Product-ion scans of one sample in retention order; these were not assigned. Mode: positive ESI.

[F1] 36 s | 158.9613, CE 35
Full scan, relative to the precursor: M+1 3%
peak 128.9644 9
peak 117.9986 7
peak 117.0386 95
peak 116.0743 12
peak 115.0304 18
peak 107.0376 24
peak 101.0882 3
peak 98.1057 4
peak 97.0462 100

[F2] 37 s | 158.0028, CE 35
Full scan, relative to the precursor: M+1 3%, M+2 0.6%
peak 116.9960 100
peak 107.0559 27

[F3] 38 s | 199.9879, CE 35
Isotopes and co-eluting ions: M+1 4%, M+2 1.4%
peak 176.9297 4
peak 158.9846 100
peak 74.2002 5

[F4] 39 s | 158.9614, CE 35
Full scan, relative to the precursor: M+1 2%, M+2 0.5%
peak 128.9960 9
peak 117.9849 8
peak 117.0390 88
peak 116.1153 8
peak 115.0078 16
peak 107.0974 24
peak 101.0581 3
peak 98.0514 5
peak 97.0415 100

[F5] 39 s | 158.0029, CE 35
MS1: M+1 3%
peak 117.0091 100
peak 107.0580 26

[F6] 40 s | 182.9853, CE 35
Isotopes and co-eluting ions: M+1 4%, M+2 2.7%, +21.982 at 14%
peak 159.8285 2
peak 141.9886 100
peak 139.0423 5

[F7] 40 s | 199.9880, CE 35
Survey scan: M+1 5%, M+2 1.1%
peak 177.0281 3
peak 158.9435 100
peak 74.1714 5

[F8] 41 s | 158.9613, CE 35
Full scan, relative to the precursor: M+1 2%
peak 129.0381 8
peak 118.0861 8
peak 117.0284 92
peak 115.0295 16
peak 107.0513 23
peak 100.9998 3
peak 98.0660 5
peak 97.0209 100

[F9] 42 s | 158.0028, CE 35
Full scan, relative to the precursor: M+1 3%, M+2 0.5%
peak 117.0545 100
peak 107.0698 28

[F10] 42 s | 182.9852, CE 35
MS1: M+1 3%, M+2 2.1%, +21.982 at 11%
peak 142.0132 100
peak 139.0803 5

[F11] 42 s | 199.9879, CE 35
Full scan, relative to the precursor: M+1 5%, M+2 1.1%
peak 176.8697 3
peak 158.9709 100
peak 74.2086 4

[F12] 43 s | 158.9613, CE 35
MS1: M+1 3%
peak 129.0206 7
peak 118.0606 8
peak 117.0327 95
peak 115.0368 18
peak 107.0590 24
peak 100.9965 3
peak 98.0291 5
peak 97.0298 100

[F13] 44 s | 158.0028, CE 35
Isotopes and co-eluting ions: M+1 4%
peak 117.0165 100
peak 107.0457 25

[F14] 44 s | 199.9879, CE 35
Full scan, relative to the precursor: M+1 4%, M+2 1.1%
peak 176.8777 3
peak 158.9784 100
peak 74.2941 4

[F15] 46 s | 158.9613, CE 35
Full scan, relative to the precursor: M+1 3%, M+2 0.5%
peak 128.9633 8
peak 117.9853 9
peak 117.0320 89
peak 114.9909 16
peak 114.0923 3
peak 107.0292 26
peak 101.0775 3
peak 98.0358 4
peak 97.0025 100

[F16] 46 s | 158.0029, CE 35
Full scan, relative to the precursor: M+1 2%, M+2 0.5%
peak 117.0467 100
peak 107.0646 28

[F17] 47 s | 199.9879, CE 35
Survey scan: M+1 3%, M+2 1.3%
peak 177.0190 3
peak 158.9649 100

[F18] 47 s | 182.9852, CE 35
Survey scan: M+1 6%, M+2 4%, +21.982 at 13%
peak 141.9813 100
peak 139.0052 4

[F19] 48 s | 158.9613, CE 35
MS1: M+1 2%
peak 129.0777 9
peak 117.9877 8
peak 117.0326 78
peak 116.1079 6
peak 114.8610 20
peak 107.0324 20
peak 100.9535 3
peak 98.0829 4
peak 97.0406 100

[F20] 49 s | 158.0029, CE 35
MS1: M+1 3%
peak 117.0087 100
peak 107.0525 27

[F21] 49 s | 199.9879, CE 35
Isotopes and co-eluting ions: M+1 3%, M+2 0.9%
peak 177.0135 3
peak 159.0105 100

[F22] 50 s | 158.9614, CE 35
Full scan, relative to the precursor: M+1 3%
peak 128.9735 9
peak 118.0833 7
peak 117.0293 89
peak 116.0814 9
peak 115.0403 16
peak 107.0508 23
peak 100.9838 4
peak 98.0511 5
peak 97.0469 100

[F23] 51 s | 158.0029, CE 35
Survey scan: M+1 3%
peak 117.0193 100
peak 107.1227 27

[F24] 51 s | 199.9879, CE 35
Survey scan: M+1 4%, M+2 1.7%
peak 176.8888 3
peak 158.9477 100

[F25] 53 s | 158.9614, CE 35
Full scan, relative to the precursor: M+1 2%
peak 129.0198 8
peak 118.0363 7
peak 117.0414 84
peak 116.0384 7
peak 115.0169 16
peak 114.1209 3
peak 107.0266 20
peak 100.9514 3
peak 98.0476 4
peak 97.0261 100

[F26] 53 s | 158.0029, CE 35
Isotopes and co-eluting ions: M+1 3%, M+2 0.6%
peak 117.0106 100
peak 107.1428 27

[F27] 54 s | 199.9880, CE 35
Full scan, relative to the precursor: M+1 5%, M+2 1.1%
peak 176.9031 4
peak 158.9519 100

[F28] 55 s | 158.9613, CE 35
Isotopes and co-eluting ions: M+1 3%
peak 128.9640 8
peak 118.0939 7
peak 117.0633 85
peak 115.0188 17
peak 107.0277 23
peak 101.0071 4
peak 98.0385 4
peak 97.0434 100

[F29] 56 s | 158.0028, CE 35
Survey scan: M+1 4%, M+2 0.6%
peak 117.0254 100
peak 107.0260 28

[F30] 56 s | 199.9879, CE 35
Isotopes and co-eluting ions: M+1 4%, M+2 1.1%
peak 176.8152 3
peak 158.9845 100

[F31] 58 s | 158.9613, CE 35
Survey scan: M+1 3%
peak 128.9554 8
peak 117.9965 7
peak 117.0184 89
peak 115.0113 17
peak 107.0566 25
peak 101.0145 3
peak 98.0235 5
peak 97.0249 100

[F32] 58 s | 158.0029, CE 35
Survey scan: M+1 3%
peak 117.0628 100
peak 107.0534 27

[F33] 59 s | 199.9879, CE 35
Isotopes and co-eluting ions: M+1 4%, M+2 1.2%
peak 176.9874 3
peak 158.9359 100

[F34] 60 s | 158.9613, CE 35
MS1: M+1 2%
peak 129.0466 8
peak 117.9991 8
peak 117.0236 85
peak 115.0295 17
peak 107.0491 22
peak 101.0268 3
peak 98.0734 3
peak 97.0427 100

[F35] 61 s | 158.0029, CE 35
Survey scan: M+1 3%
peak 116.9759 100
peak 107.0237 27

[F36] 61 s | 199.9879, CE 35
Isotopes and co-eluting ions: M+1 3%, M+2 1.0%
peak 176.9772 3
peak 158.9634 100
peak 74.1781 4

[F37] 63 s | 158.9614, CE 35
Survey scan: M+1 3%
peak 129.0558 7
peak 117.9974 8
peak 117.0814 84
peak 116.0816 8
peak 115.0326 15
peak 107.0434 22
peak 101.0036 3
peak 98.1015 4
peak 97.0495 100

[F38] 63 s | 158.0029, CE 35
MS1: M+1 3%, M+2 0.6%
peak 117.0179 100
peak 107.0345 27

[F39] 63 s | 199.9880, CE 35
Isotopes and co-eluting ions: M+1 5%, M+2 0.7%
peak 176.9149 4
peak 158.9462 100

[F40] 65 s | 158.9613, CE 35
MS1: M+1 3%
peak 128.9444 7
peak 118.0500 8
peak 117.0251 90
peak 114.9981 18
peak 114.0647 3
peak 107.0284 26
peak 101.0474 4
peak 98.0882 5
peak 97.0232 100

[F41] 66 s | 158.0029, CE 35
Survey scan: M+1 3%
peak 117.0403 100
peak 107.0798 27

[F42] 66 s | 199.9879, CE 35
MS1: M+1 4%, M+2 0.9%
peak 158.9348 100

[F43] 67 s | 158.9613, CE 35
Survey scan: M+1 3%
peak 128.9419 8
peak 118.0468 8
peak 116.9485 97
peak 115.0185 18
peak 107.0680 24
peak 101.0327 3
peak 98.0309 4
peak 97.0109 100

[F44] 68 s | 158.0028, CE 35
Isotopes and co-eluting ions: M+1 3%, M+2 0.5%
peak 117.0430 100
peak 107.0784 28

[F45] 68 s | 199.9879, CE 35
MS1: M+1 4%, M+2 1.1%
peak 176.9245 4
peak 158.9233 100

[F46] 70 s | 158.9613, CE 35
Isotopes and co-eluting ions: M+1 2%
peak 128.9495 8
peak 118.0221 7
peak 117.0479 90
peak 115.0119 17
peak 107.0330 23
peak 101.0888 3
peak 98.0607 4
peak 97.0351 100

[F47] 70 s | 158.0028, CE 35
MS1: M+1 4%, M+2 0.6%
peak 117.0122 100
peak 107.0236 28

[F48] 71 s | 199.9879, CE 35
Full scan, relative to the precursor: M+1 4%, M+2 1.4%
peak 176.8397 3
peak 158.9304 100

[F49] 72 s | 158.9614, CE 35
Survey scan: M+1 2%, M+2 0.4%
peak 129.0072 8
peak 118.0108 7
peak 117.0479 91
peak 116.0822 8
peak 114.9992 18
peak 114.1253 3
peak 107.0325 24
peak 101.0488 3
peak 98.0661 4
peak 97.0593 100

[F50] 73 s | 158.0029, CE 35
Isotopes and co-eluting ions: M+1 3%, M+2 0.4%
peak 117.0291 100
peak 107.0562 29

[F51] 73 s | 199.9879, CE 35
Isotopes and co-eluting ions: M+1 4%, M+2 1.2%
peak 176.8967 3
peak 158.9670 100
peak 74.2531 4

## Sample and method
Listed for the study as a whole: Physcomitrium patens, blank sample
MS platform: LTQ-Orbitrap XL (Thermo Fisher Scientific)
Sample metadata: treatment: control; tissue: gametophore; organism: Physcomitrium patens; strain: Gransden
Data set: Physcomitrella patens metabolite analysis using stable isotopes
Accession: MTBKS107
